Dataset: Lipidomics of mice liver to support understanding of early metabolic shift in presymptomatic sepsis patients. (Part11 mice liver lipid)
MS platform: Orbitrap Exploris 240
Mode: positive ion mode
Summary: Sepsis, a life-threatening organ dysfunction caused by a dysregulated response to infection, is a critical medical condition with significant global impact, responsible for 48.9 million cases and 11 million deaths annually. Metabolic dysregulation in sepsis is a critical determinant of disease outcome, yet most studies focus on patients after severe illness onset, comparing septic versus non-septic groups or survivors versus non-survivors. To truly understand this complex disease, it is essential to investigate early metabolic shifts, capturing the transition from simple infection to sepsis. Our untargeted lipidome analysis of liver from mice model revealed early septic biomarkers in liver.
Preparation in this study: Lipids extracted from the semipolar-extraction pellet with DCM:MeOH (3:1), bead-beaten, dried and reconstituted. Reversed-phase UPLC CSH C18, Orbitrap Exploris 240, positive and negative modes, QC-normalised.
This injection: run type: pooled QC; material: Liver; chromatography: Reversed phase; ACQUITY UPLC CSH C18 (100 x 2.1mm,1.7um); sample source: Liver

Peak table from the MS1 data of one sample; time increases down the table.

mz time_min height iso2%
459.416 2.43 5.4e5 -
704.193 2.48 9.0e5 52
282.905 2.49 3.5e5 -
405.245 2.50 2.8e6 -
406.252 2.50 2.0e6 5
614.143 2.54 1.9e6 41
597.116 2.54 1.3e6 40
642.174 2.54 5.6e5 42
429.089 2.58 3.3e6 23
464.126 2.58 2.8e6 27
485.055 2.58 1.4e6 34
547.402 2.58 3.6e5 14
519.139 2.64 1.2e6 34
627.419 2.64 1.2e6 10
704.192 2.64 5.9e5 -
410.399 2.64 5.8e5 -
690.140 2.66 3.8e5 41
482.422 2.76 3.2e5 -
582.208 2.77 1.3e6 -
584.206 2.77 4.7e5 14
519.139 2.78 1.2e6 29
559.132 2.78 5.6e5 35
552.403 2.78 4.6e5 -
575.106 2.78 4.5e5 42
614.142 2.84 8.0e5 39
248.059 2.89 4.1e6 -
643.210 2.89 3.1e6 -
268.978 2.90 4.7e6 -
227.022 2.90 4.4e6 -
207.033 2.90 4.1e6 -
227.451 2.90 3.4e6 -
359.028 2.92 4.9e6 -
375.095 2.92 3.5e6 -
577.126 2.92 2.8e6 -
672.204 2.92 2.1e6 -
655.207 2.94 4.4e6 -
654.211 2.94 2.8e6 -
644.207 2.96 1.7e6 -
766.159 2.98 7.7e5 -
764.159 2.99 1.5e6 -
642.174 3.00 1.1e6 34
597.117 3.01 7.8e5 -
580.106 3.01 5.6e5 -
515.328 3.01 4.7e5 -
371.089 3.01 3.2e5 -
579.105 3.02 8.7e5 -
704.193 3.02 3.6e5 -
588.418 3.03 5.6e5 -
385.117 3.03 3.4e5 -
688.162 3.08 2.4e6 53
671.135 3.08 1.7e6 44
653.124 3.08 6.0e5 38
778.212 3.08 5.1e5 -
716.193 3.08 3.6e5 57
559.131 3.09 5.2e5 -
319.263 3.09 4.1e5 -
575.105 3.09 3.3e5 -
792.190 3.11 5.9e5 55
820.222 3.11 5.6e5 53
729.123 3.11 4.8e5 59
764.159 3.12 2.1e6 64
511.256 3.12 1.5e6 -
591.462 3.12 3.3e5 -
501.227 3.12 3.2e5 -
739.606 3.13 3.1e6 -
785.598 3.13 4.4e5 -
331.248 3.13 3.3e5 -
443.268 3.14 3.6e6 3
741.640 3.14 2.6e6 -
359.316 3.14 1.8e6 -
769.575 3.14 1.8e6 12
341.305 3.14 1.4e6 -
746.595 3.14 1.4e6 -
741.582 3.14 1.2e6 -
791.548 3.14 9.4e5 42
397.272 3.14 8.6e5 -
371.240 3.14 8.4e5 -
853.538 3.14 8.0e5 20
464.162 3.14 6.7e5 31
557.443 3.14 6.4e5 -
427.290 3.14 4.3e5 -
770.535 3.14 4.0e5 -
818.566 3.14 3.9e5 -
785.547 3.14 3.4e5 -
768.578 3.14 3.3e5 -
825.534 3.14 3.1e5 -
763.565 3.15 1.8e6 17
690.137 3.15 1.1e6 49
579.105 3.15 7.3e5 -
357.049 3.15 7.2e5 -
448.100 3.15 7.0e5 -
429.279 3.15 4.7e5 -
512.260 3.15 3.9e5 -
762.569 3.15 3.6e5 -
770.668 3.17 2.2e6 14
798.699 3.17 1.4e6 16
373.081 3.17 6.1e5 -
769.671 3.17 5.3e5 -
784.684 3.17 4.7e5 -
527.220 3.17 4.5e5 -
